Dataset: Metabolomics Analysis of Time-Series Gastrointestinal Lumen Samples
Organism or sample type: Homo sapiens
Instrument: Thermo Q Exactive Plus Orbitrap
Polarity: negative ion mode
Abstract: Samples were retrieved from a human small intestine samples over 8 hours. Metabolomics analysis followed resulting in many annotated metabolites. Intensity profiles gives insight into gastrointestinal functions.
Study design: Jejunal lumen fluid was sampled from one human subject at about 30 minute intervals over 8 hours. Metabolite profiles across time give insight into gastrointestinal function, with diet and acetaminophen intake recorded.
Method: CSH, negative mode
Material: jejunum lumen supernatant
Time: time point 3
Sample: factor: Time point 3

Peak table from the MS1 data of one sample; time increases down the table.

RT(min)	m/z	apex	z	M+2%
7.22	211.066	1.1e5	-	-
7.22	418.912	1.1e5	-	-
7.24	146.023	1.2e5	-	-
7.24	135.034	2.7e5	-	-
7.24	137.026	1.5e5	-	-
7.25	382.914	1.4e5	-	-
7.25	482.332	1.1e5	-	-
7.26	387.025	1.6e5	-	-
7.28	414.886	1.1e5	-	-
7.30	651.603	1.5e5	-	-
7.30	291.043	1.2e5	-	-
7.30	213.089	1.8e5	-	-
7.31	627.559	2.9e5	1	-
7.31	630.559	1.3e5	-	-
7.31	412.916	1.1e5	-	-
7.32	159.977	9.2e4	-	-
7.35	186.112	1.0e5	-	-
7.35	391.276	7.4e4	-	-
7.36	211.226	3.2e5	-	-
7.36	393.294	1.7e5	-	-
7.38	426.981	1.3e5	-	-
7.39	287.993	1.1e5	-	-
7.40	212.134	6.7e5	-	-
7.40	146.964	1.4e5	-	-
7.41	642.558	4.2e5	1	30
7.41	212.099	2.2e5	-	-
7.41	370.867	1.2e5	-	-
7.41	669.578	1.1e5	-	-
7.41	426.932	1.1e5	-	-
7.41	242.984	9.5e4	-	-
7.42	212.045	1.6e5	-	-
7.42	279.232	9.7e4	-	-
7.43	137.026	1.6e5	-	-
7.43	344.978	1.6e5	-	-
7.44	139.005	4.3e5	-	-
7.44	213.136	1.6e5	-	-
7.44	370.243	1.4e5	-	-
7.44	619.460	1.3e5	-	-
7.44	440.996	1.3e5	-	-
7.44	116.024	1.0e5	-	-
7.44	213.132	1.6e5	-	-
7.44	874.708	1.2e5	-	-
7.44	269.088	1.2e5	-	-
7.45	118.028	2.3e5	-	-
7.46	215.081	1.4e5	-	-
7.47	445.220	2.1e5	-	-
7.47	325.183	1.7e5	-	-
7.47	668.574	1.7e5	-	-
7.47	155.945	1.4e5	-	-
7.47	577.413	1.4e5	-	-
7.48	873.705	1.7e5	-	-
7.48	297.997	1.2e5	-	-
7.48	135.034	2.8e5	-	-
7.51	213.021	1.5e5	-	-
7.52	233.154	1.1e5	-	-
7.52	279.232	9.9e4	-	-
7.53	157.086	1.2e5	-	-
7.53	374.893	9.8e4	-	-
7.54	215.081	1.1e5	-	-
7.54	447.218	1.2e5	-	-
7.54	862.652	9.4e4	-	-
7.55	430.834	9.6e4	-	-
7.56	135.034	2.1e5	-	-
7.56	215.081	1.0e5	-	-
7.58	135.034	2.7e5	-	-
7.58	325.183	1.3e5	-	-
7.58	213.089	1.8e5	-	-
7.58	655.550	1.4e5	-	-
7.59	404.896	1.2e5	-	-
7.62	215.009	1.7e5	-	-
7.62	213.015	1.1e5	-	-
7.63	212.013	3.0e5	-	-
7.64	212.052	2.7e5	-	-
7.64	137.026	1.3e5	-	-
7.64	316.983	1.2e5	-	-
7.64	291.043	1.2e5	-	-
7.64	334.106	1.1e5	-	-
7.66	507.374	1.4e5	-	-
7.66	482.332	1.1e5	-	-
7.66	196.024	8.7e4	-	-
7.67	256.235	1.6e5	-	-
7.67	114.935	9.2e4	-	-
7.68	135.034	2.6e5	-	-
7.68	709.609	1.8e5	1	-
7.68	439.282	1.2e5	-	-
7.68	159.977	9.9e4	-	-
7.69	682.590	7.7e5	1	41
7.69	212.926	3.4e5	-	-
7.69	211.226	3.3e5	-	-
7.69	706.634	2.9e5	1	-
7.69	705.551	1.0e5	-	-
7.70	325.183	1.7e5	-	-
7.70	232.978	1.4e5	-	-
7.71	269.088	1.1e5	-	-
7.71	692.619	1.1e5	-	-
7.72	336.963	1.3e5	-	-
7.72	391.272	9.7e4	-	-
7.72	379.267	9.6e4	-	-
7.73	141.022	1.1e5	-	-
7.74	666.603	2.2e5	-	-
